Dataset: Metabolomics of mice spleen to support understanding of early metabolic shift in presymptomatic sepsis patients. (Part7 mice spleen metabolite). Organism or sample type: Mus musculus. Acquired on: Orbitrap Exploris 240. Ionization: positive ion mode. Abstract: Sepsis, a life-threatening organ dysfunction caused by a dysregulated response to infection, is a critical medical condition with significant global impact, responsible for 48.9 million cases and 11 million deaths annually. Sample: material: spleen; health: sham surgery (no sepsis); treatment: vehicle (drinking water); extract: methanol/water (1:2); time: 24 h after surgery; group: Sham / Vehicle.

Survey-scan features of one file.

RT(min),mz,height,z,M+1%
6.64,776.303,9.6e5,-,-
6.64,447.228,9.5e5,3,76
6.64,792.025,9.2e5,-,-
6.64,905.686,9.2e5,3,120
6.64,914.019,9.1e5,-,-
6.64,923.528,8.5e5,-,-
6.64,776.876,8.4e5,-,-
6.64,687.634,7.8e5,2,104
6.64,781.729,7.7e5,-,-
6.64,783.876,7.6e5,-,-
6.64,679.767,7.6e5,-,-
6.64,679.391,7.6e5,-,-
6.64,783.733,7.6e5,-,-
6.64,791.739,7.4e5,-,-
6.64,679.642,7.2e5,-,-
6.64,791.882,7.2e5,-,-
6.64,792.168,6.9e5,-,-
6.64,397.748,6.8e5,-,-
6.64,781.874,6.8e5,-,-
6.64,911.680,6.5e5,-,-
6.64,925.863,6.4e5,3,105
6.64,923.863,6.1e5,-,-
6.64,681.329,6.0e5,-,-
6.64,677.764,5.8e5,-,-
6.64,925.696,5.8e5,3,169
6.64,914.353,5.4e5,-,-
6.64,783.448,5.3e5,-,-
6.64,775.017,4.6e5,-,-
6.64,913.853,4.1e5,3,179
6.64,923.360,4.0e5,3,189
6.64,74.483,3.0e5,-,-
6.64,914.682,2.7e5,-,-
6.65,642.373,2.4e6,2,69
6.65,73.704,1.9e6,-,-
6.65,690.289,1.5e6,2,82
6.65,73.760,1.4e6,-,-
6.65,753.864,1.4e6,-,-
6.65,754.151,1.3e6,-,-
6.65,754.008,1.3e6,-,-
6.65,879.340,1.2e6,-,-
